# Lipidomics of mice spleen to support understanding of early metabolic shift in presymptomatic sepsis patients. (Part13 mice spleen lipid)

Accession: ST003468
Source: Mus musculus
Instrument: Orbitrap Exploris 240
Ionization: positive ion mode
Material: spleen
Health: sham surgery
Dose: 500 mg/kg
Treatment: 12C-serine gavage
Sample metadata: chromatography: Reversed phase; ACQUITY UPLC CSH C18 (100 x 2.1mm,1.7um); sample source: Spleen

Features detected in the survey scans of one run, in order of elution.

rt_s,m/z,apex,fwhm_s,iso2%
820,569.514,5.0e5,3,-
820,371.241,4.0e5,7,-
820,892.745,3.5e5,3,-
820,361.366,3.2e5,15,-
820,964.780,3.0e5,16,-
820,224.128,2.9e5,16,-
820,1156.185,2.8e5,3,-
820,759.567,2.3e5,12,-
820,424.364,1.9e5,16,-
821,651.532,1.5e6,4,-
821,646.577,1.3e6,3,-
821,629.551,9.1e5,4,-
821,1133.275,8.2e5,3,-
821,1132.275,6.9e5,4,-
821,1210.276,2.6e5,9,-
822,1443.257,1.5e6,5,96
822,1186.017,5.8e5,3,-
822,752.562,2.6e5,15,-
822,228.105,2.5e5,16,-
822,370.404,2.3e5,3,-
822,882.698,1.8e5,5,-
822,831.590,1.8e5,5,-
822,710.394,1.7e5,14,-
822,1387.193,1.9e6,6,84
822,617.512,1.9e6,4,9
822,842.663,1.6e6,5,16
822,612.556,1.5e6,5,-
822,1386.193,1.3e6,7,-
822,1442.256,1.1e6,5,-
822,633.485,7.8e5,5,-
822,839.701,5.4e5,5,-
822,756.591,4.7e5,5,-
822,804.589,2.8e5,5,-
822,1414.221,2.7e5,3,-
822,710.517,2.5e5,16,-
822,846.622,2.2e5,5,-
822,672.592,2.0e5,3,-
822,1418.222,2.0e5,3,-
822,1268.252,1.9e5,5,-
822,654.604,1.9e5,3,-
823,782.607,1.3e6,5,16
823,808.624,3.3e5,5,-
823,556.442,2.2e5,15,-
823,1428.236,2.0e5,4,-
823,613.462,4.5e5,4,-
823,686.551,3.8e5,5,-
823,771.637,2.1e5,3,-
823,1346.237,1.7e5,14,-
824,892.679,1.5e6,5,18
824,704.619,1.4e6,3,-
824,690.603,1.2e6,4,-
824,950.323,6.9e5,3,-
824,964.332,3.9e5,4,-
824,1284.275,3.4e5,8,-
824,645.545,3.1e5,3,-
824,341.305,2.8e5,3,-
824,484.384,2.2e5,15,-
824,220.935,2.1e5,8,-
824,936.749,1.8e5,14,-
825,1296.143,1.8e6,4,-
825,1338.188,4.5e5,3,-
825,1324.173,4.3e5,3,-
825,978.353,3.4e5,3,-
825,445.120,1.8e5,13,-
825,866.664,8.7e5,4,-
825,653.572,5.2e5,3,-
825,908.279,4.1e5,8,-
825,1208.280,3.7e5,7,-
825,744.671,3.5e5,3,-
825,751.562,3.5e5,16,-
825,716.642,2.5e5,3,-
825,1211.275,2.0e5,6,-
825,1044.222,1.9e5,9,-
825,643.487,1.7e5,7,-
826,688.612,1.4e6,4,-
826,889.233,1.2e6,4,-
826,945.200,1.1e6,4,79
826,930.219,1.1e6,3,58
826,929.223,9.6e5,4,-
826,909.279,4.9e5,5,38
826,1446.158,4.7e5,5,-
826,817.193,3.5e5,3,-
826,818.194,3.3e5,4,-
826,730.655,2.2e5,4,-
826,600.468,1.7e5,9,-
827,890.234,1.2e6,4,42
827,1133.274,7.7e5,6,-
827,1132.273,6.5e5,7,-
827,1023.219,2.6e5,3,106
827,570.458,2.6e5,16,-
827,725.397,2.0e5,3,-
827,1058.256,1.6e6,6,104
827,746.326,6.8e5,3,-
827,1101.306,2.4e5,6,-
827,687.444,2.4e5,15,-
827,1198.708,1.7e5,3,-
828,1114.314,5.4e5,4,-
828,848.718,4.0e5,3,-
828,344.228,2.2e5,14,-
828,853.687,2.0e5,11,-
